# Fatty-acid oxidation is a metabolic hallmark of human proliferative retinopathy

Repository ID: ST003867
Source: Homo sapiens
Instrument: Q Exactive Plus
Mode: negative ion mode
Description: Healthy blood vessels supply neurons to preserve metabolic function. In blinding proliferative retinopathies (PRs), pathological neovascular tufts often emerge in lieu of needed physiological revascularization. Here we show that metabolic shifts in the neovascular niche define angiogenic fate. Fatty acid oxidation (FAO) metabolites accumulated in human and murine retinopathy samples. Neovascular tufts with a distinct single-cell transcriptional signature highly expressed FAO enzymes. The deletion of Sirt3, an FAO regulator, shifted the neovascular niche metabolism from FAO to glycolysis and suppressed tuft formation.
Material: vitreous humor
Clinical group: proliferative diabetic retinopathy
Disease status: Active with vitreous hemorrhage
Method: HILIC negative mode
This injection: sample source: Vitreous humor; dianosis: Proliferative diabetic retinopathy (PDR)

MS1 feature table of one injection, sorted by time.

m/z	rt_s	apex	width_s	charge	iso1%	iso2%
391.239	274	2.0e5	18	-	-	-
272.089	274	1.7e5	5	-	-	-
108.996	274	1.3e6	4	-	-	-
493.318	274	9.2e5	27	-	-	-
299.006	274	9.2e5	40	-	-	-
208.069	274	8.2e5	32	-	-	-
468.286	274	7.8e5	32	-	-	-
390.255	274	7.2e5	31	-	-	-
257.070	274	6.4e5	24	-	-	-
416.270	274	3.8e5	31	-	-	-
175.051	274	3.2e5	7	-	-	-
334.144	274	2.3e5	23	-	-	-
147.030	274	2.3e5	6	-	-	-
461.292	274	1.8e5	14	-	-	-
418.249	274	1.5e5	3	-	-	-
347.212	274	1.4e5	3	-	-	-
177.040	274	1.6e6	26	-	-	-
159.030	274	2.0e5	4	-	-	-
261.127	274	1.3e5	3	-	-	-
408.092	274	1.3e5	3	-	-	-
253.075	275	5.3e5	33	-	-	-
129.056	275	1.2e6	14	-	-	-
430.073	275	2.3e5	4	-	-	-
220.996	275	1.5e5	4	-	-	-
348.070	275	1.2e6	5	1	21	-
131.083	275	9.1e5	3	-	-	-
476.291	275	2.0e5	12	-	-	-
214.079	275	1.6e5	12	-	-	-
136.991	276	2.7e5	28	-	-	-
119.017	276	1.1e6	15	-	-	-
212.089	276	1.6e5	13	-	-	-
233.046	276	2.0e5	12	-	-	-
177.047	276	3.9e5	29	-	-	-
175.036	276	3.5e5	9	-	-	-
409.278	276	1.2e5	1	-	-	-
468.305	277	1.8e5	10	-	-	-
218.007	277	4.0e5	29	-	-	-
105.019	277	1.3e5	2	-	-	-
141.012	278	7.6e5	5	-	-	-
211.010	278	2.5e5	14	-	-	-
286.105	278	3.1e5	30	1	30	-
123.012	278	1.8e5	16	-	-	-
489.323	278	1.5e5	3	-	-	-
117.001	278	3.9e5	28	-	-	-
212.086	278	3.2e5	19	-	-	-
205.054	278	2.8e5	22	-	-	-
194.053	278	5.7e5	32	-	-	-
291.102	278	2.2e5	17	-	-	-
539.323	278	1.4e5	2	-	-	-
661.375	278	1.3e5	3	-	-	-
263.107	279	2.0e5	20	-	-	-
115.003	279	1.3e5	2	-	-	-
194.057	279	7.2e5	32	-	-	-
202.987	279	1.8e5	14	-	-	-
207.059	279	1.4e5	5	-	-	-
213.086	279	1.3e5	2	-	-	-
365.110	279	1.2e5	2	-	-	-
141.012	279	8.9e5	13	1	4	-
145.014	279	6.3e5	1	-	-	-
261.127	279	1.5e5	7	-	-	-
177.040	280	1.6e6	6	-	-	-
209.066	280	6.2e5	33	-	-	-
299.063	280	2.3e5	12	-	-	-
202.054	280	1.8e5	12	-	-	-
108.996	280	1.2e6	3	-	-	-
459.312	280	3.5e5	23	-	-	-
220.065	280	3.2e5	13	-	-	-
116.027	280	1.7e5	19	-	-	-
309.083	280	1.4e5	5	-	-	-
115.004	280	6.1e5	2	-	-	-
519.333	281	1.7e5	12	-	-	-
178.043	281	1.5e5	9	-	-	-
71.014	281	1.4e5	2	-	-	-
175.051	281	3.2e5	7	-	-	-
249.977	281	1.7e5	6	-	-	-
255.233	281	3.5e5	153	-	-	-
151.040	281	1.4e5	4	-	-	-
200.989	282	1.1e6	18	-	-	-
115.004	282	1.3e6	2	-	-	-
76.970	283	7.1e5	9	-	-	-
286.046	283	1.3e5	4	-	-	-
211.064	283	6.9e5	30	-	-	-
267.036	283	2.4e5	12	-	-	-
194.979	283	1.5e5	4	-	-	-
108.996	283	1.4e6	2	-	-	-
87.009	283	1.2e6	2	-	-	-
187.973	283	7.2e5	10	1	15	-
212.067	283	3.1e5	9	-	-	-
157.033	283	2.3e5	19	-	-	-
383.120	283	1.4e5	4	-	-	-
285.047	283	1.3e6	13	-	-	-
351.094	283	2.5e5	8	-	-	-
155.002	284	1.3e6	30	-	-	-
115.040	284	6.1e5	28	-	-	-
301.096	284	2.9e5	4	-	-	-
514.302	284	1.9e5	4	-	-	-
341.128	284	1.6e5	2	-	-	-
235.064	284	1.5e5	2	-	-	-
365.110	284	1.4e5	3	-	-	-
129.056	284	1.4e6	2	-	-	-
